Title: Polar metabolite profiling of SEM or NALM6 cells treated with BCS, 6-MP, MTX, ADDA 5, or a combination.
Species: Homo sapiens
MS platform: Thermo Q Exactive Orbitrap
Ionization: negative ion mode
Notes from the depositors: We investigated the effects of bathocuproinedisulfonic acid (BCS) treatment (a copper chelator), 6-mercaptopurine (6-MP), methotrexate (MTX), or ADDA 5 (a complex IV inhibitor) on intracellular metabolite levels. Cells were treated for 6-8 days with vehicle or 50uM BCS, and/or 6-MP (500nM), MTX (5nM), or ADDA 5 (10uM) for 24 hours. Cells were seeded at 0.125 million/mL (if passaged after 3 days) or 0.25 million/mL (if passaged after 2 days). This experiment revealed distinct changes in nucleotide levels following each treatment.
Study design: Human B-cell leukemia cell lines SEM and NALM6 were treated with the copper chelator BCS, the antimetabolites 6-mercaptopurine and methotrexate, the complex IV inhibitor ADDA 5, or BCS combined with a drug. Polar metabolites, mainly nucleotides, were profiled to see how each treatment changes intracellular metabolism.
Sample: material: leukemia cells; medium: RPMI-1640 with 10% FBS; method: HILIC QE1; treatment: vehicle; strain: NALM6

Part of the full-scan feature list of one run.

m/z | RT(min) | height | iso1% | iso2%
654.304 | 1.90 | 1.9e6 | 25 | 5
484.307 | 1.90 | 1.8e6 | 25 | -
378.982 | 1.90 | 1.8e6 | - | -
410.002 | 1.90 | 1.6e6 | 21 | 9
394.007 | 1.90 | 1.6e6 | - | -
248.080 | 1.90 | 1.5e6 | 26 | -
447.135 | 1.90 | 1.4e6 | 27 | -
123.999 | 1.90 | 1.3e6 | - | -
766.541 | 1.90 | 1.3e6 | 53 | -
297.154 | 1.90 | 1.2e6 | 15 | -
339.201 | 1.90 | 1.2e6 | 19 | -
379.028 | 1.90 | 1.2e6 | - | -
747.520 | 1.90 | 1.2e6 | - | -
760.515 | 1.90 | 1.1e6 | - | -
835.535 | 1.90 | 1.1e6 | - | -
883.535 | 1.90 | 1.1e6 | 65 | -
269.249 | 1.90 | 8.9e5 | 16 | -
154.981 | 1.90 | 8.6e5 | - | -
834.531 | 1.90 | 8.6e5 | - | -
786.531 | 1.90 | 7.9e5 | 37 | -
379.040 | 1.90 | 7.2e5 | - | -
861.551 | 1.90 | 7.1e5 | - | -
812.547 | 1.90 | 6.9e5 | 46 | -
157.124 | 1.90 | 6.6e5 | - | -
268.983 | 1.90 | 5.5e5 | - | -
722.515 | 1.90 | 5.5e5 | - | -
482.255 | 1.90 | 5.4e5 | 68 | -
163.077 | 1.90 | 5.3e5 | - | -
312.291 | 1.90 | 5.2e5 | 9 | -
863.566 | 1.90 | 5.2e5 | - | -
241.218 | 1.90 | 5.1e5 | - | -
73.017 | 1.95 | 4.8e6 | - | -
332.006 | 1.95 | 4.8e6 | - | -
335.018 | 1.95 | 3.9e6 | - | -
245.972 | 1.95 | 2.0e6 | - | -
352.972 | 1.95 | 1.6e6 | - | -
391.025 | 2.00 | 1.9e6 | - | -
229.977 | 2.00 | 5.8e5 | - | -
370.006 | 2.00 | 5.6e5 | - | -
258.008 | 2.02 | 6.0e6 | 8 | 4
454.969 | 2.02 | 5.6e6 | 18 | -
245.972 | 2.02 | 3.6e6 | 8 | -
265.029 | 2.02 | 3.6e6 | 10 | -
351.980 | 2.02 | 3.0e6 | - | -
408.982 | 2.02 | 2.6e6 | 18 | -
352.972 | 2.02 | 1.8e6 | 15 | -
438.992 | 2.02 | 1.6e6 | 17 | -
420.034 | 2.02 | 1.6e6 | 20 | -
394.007 | 2.02 | 1.5e6 | - | -
289.998 | 2.02 | 1.5e6 | - | -
698.008 | 2.02 | 1.1e6 | - | -
395.001 | 2.02 | 1.0e6 | 26 | -
378.975 | 2.02 | 9.7e5 | - | -
279.160 | 2.02 | 9.6e5 | - | -
244.009 | 2.02 | 8.8e5 | 12 | -
350.015 | 2.02 | 8.8e5 | - | -
239.129 | 2.02 | 8.3e5 | - | -
350.985 | 2.02 | 8.3e5 | - | -
305.993 | 2.02 | 8.0e5 | - | -
341.061 | 2.02 | 7.4e5 | - | -
287.983 | 2.02 | 5.7e5 | - | -
325.166 | 2.02 | 5.4e5 | - | -
154.981 | 2.03 | 1.3e6 | - | -
226.030 | 2.03 | 5.6e5 | - | -
682.013 | 2.05 | 2.2e6 | 28 | 16
639.900 | 2.05 | 6.3e5 | 36 | -
337.013 | 2.05 | 5.4e5 | - | -
332.007 | 2.05 | 7.8e6 | - | -
347.035 | 2.05 | 7.7e6 | 20 | 5
309.171 | 2.05 | 6.4e6 | 17 | 2
349.009 | 2.05 | 6.2e6 | - | -
364.987 | 2.05 | 5.8e6 | 16 | 14
394.966 | 2.05 | 5.2e6 | 19 | -
152.989 | 2.05 | 3.6e6 | - | -
210.041 | 2.05 | 3.1e6 | - | -
171.139 | 2.05 | 3.0e6 | - | -
294.180 | 2.05 | 3.0e6 | 11 | -
276.988 | 2.05 | 2.9e6 | 13 | -
456.975 | 2.05 | 2.4e6 | 31 | 36
260.993 | 2.05 | 2.3e6 | 13 | 6
277.181 | 2.05 | 2.3e6 | - | -
275.980 | 2.05 | 2.1e6 | - | -
422.967 | 2.05 | 2.0e6 | - | -
255.114 | 2.05 | 2.0e6 | 18 | -
485.993 | 2.05 | 1.9e6 | 24 | -
393.023 | 2.05 | 1.9e6 | 19 | -
349.978 | 2.05 | 1.8e6 | - | -
229.959 | 2.05 | 1.7e6 | - | -
766.542 | 2.05 | 1.7e6 | - | -
259.985 | 2.05 | 1.6e6 | - | -
224.003 | 2.05 | 1.5e6 | - | -
281.249 | 2.05 | 1.4e6 | 22 | -
498.290 | 2.05 | 1.4e6 | 30 | -
227.202 | 2.05 | 1.3e6 | - | -
212.003 | 2.05 | 1.3e6 | - | -
138.002 | 2.05 | 1.2e6 | 18 | -
506.979 | 2.05 | 1.1e6 | 21 | -
269.140 | 2.05 | 1.1e6 | - | -
422.974 | 2.05 | 1.1e6 | - | -
239.060 | 2.05 | 9.8e5 | - | -
503.975 | 2.05 | 9.7e5 | 22 | -
223.029 | 2.05 | 9.2e5 | - | -
388.062 | 2.05 | 9.1e5 | - | -
354.102 | 2.05 | 8.1e5 | - | -
209.155 | 2.05 | 7.4e5 | - | -
253.145 | 2.05 | 7.0e5 | - | -
410.979 | 2.05 | 6.9e5 | - | -
122.991 | 2.05 | 6.8e5 | - | -
352.982 | 2.05 | 6.7e5 | - | -
363.978 | 2.05 | 6.6e5 | - | -
305.019 | 2.05 | 6.6e5 | - | -
290.991 | 2.05 | 6.4e5 | - | -
334.002 | 2.05 | 6.4e5 | - | -
270.208 | 2.05 | 6.4e5 | - | -
195.139 | 2.05 | 6.3e5 | - | -
295.155 | 2.05 | 6.1e5 | - | -
551.957 | 2.05 | 5.9e5 | - | -
284.260 | 2.05 | 5.9e5 | - | -
269.213 | 2.05 | 5.8e5 | - | -
241.145 | 2.05 | 5.5e5 | - | -
382.998 | 2.05 | 5.5e5 | - | -
99.020 | 2.05 | 5.5e5 | - | -
271.228 | 2.05 | 5.5e5 | - | -
300.045 | 2.05 | 5.4e5 | - | -
275.014 | 2.05 | 5.4e5 | - | -
416.948 | 2.05 | 5.4e5 | 18 | -
482.255 | 2.05 | 5.3e5 | 45 | -
229.181 | 2.05 | 5.3e5 | - | -
321.002 | 2.05 | 5.2e5 | - | -
575.996 | 2.05 | 5.0e5 | - | -
286.066 | 2.05 | 5.0e5 | - | -
333.092 | 2.07 | 5.5e6 | - | -
257.982 | 2.07 | 3.1e6 | 11 | -
221.082 | 2.08 | 6.6e5 | - | -
333.014 | 2.13 | 8.5e6 | - | -
306.986 | 2.13 | 7.2e6 | - | -
242.013 | 2.13 | 5.6e6 | - | -
350.976 | 2.13 | 4.6e6 | - | -
221.082 | 2.13 | 1.3e6 | - | -
229.959 | 2.13 | 1.3e6 | - | -
256.237 | 2.13 | 9.6e5 | - | -
242.052 | 2.15 | 7.4e6 | 12 | 5
316.040 | 2.15 | 5.1e6 | 15 | 4
374.246 | 2.15 | 4.2e6 | - | -
289.102 | 2.15 | 3.8e6 | 17 | -
258.008 | 2.15 | 2.3e6 | - | -
332.072 | 2.15 | 9.9e5 | - | -
269.105 | 2.15 | 7.8e5 | - | -
448.308 | 2.15 | 6.5e5 | - | -
360.030 | 2.15 | 6.4e5 | - | -
318.968 | 2.15 | 6.0e5 | - | -
272.051 | 2.16 | 7.3e6 | 13 | 7
394.966 | 2.16 | 6.5e6 | 18 | 8
254.052 | 2.16 | 5.5e6 | 12 | 7
151.010 | 2.16 | 5.4e6 | - | -
228.161 | 2.16 | 4.5e6 | 11 | -
150.002 | 2.16 | 4.3e6 | - | -
128.035 | 2.16 | 4.3e6 | - | -
284.050 | 2.16 | 3.7e6 | 14 | -
334.033 | 2.16 | 3.5e6 | 14 | 3
457.054 | 2.16 | 3.5e6 | 22 | 8
257.982 | 2.16 | 3.3e6 | 15 | 22
129.092 | 2.16 | 2.7e6 | - | -
123.015 | 2.16 | 2.7e6 | - | -
409.047 | 2.16 | 2.6e6 | 18 | -
212.075 | 2.16 | 2.0e6 | 16 | -
171.103 | 2.16 | 2.0e6 | - | -
120.999 | 2.16 | 1.9e6 | - | -
288.045 | 2.16 | 1.8e6 | 16 | -
245.972 | 2.16 | 1.8e6 | - | -
165.031 | 2.16 | 1.7e6 | - | -
362.046 | 2.16 | 1.7e6 | 13 | -
376.062 | 2.16 | 1.7e6 | 15 | -
438.992 | 2.16 | 1.7e6 | 24 | -
152.018 | 2.16 | 1.7e6 | - | -
693.110 | 2.16 | 1.5e6 | 39 | 6
153.013 | 2.16 | 1.5e6 | - | -
185.969 | 2.16 | 1.5e6 | - | -
429.088 | 2.16 | 1.4e6 | 19 | -
83.025 | 2.16 | 1.4e6 | - | -
318.056 | 2.16 | 1.4e6 | 15 | -
359.172 | 2.16 | 1.2e6 | 17 | -
304.023 | 2.16 | 1.1e6 | - | -
381.982 | 2.16 | 1.1e6 | 6 | 5
556.327 | 2.16 | 1.1e6 | 14 | -
163.077 | 2.16 | 1.1e6 | - | -
393.982 | 2.16 | 1.0e6 | 13 | -
211.098 | 2.16 | 1.0e6 | - | -
185.119 | 2.16 | 1.0e6 | - | -
167.038 | 2.16 | 9.4e5 | - | -
344.027 | 2.16 | 9.1e5 | - | -
173.118 | 2.16 | 8.9e5 | - | -
413.065 | 2.16 | 8.7e5 | - | -
136.023 | 2.16 | 8.7e5 | - | -
254.023 | 2.16 | 8.5e5 | - | -
584.359 | 2.16 | 7.9e5 | 35 | -
389.128 | 2.16 | 7.8e5 | - | -
299.116 | 2.16 | 7.1e5 | - | -
254.040 | 2.16 | 7.0e5 | - | -
295.988 | 2.16 | 6.9e5 | - | -
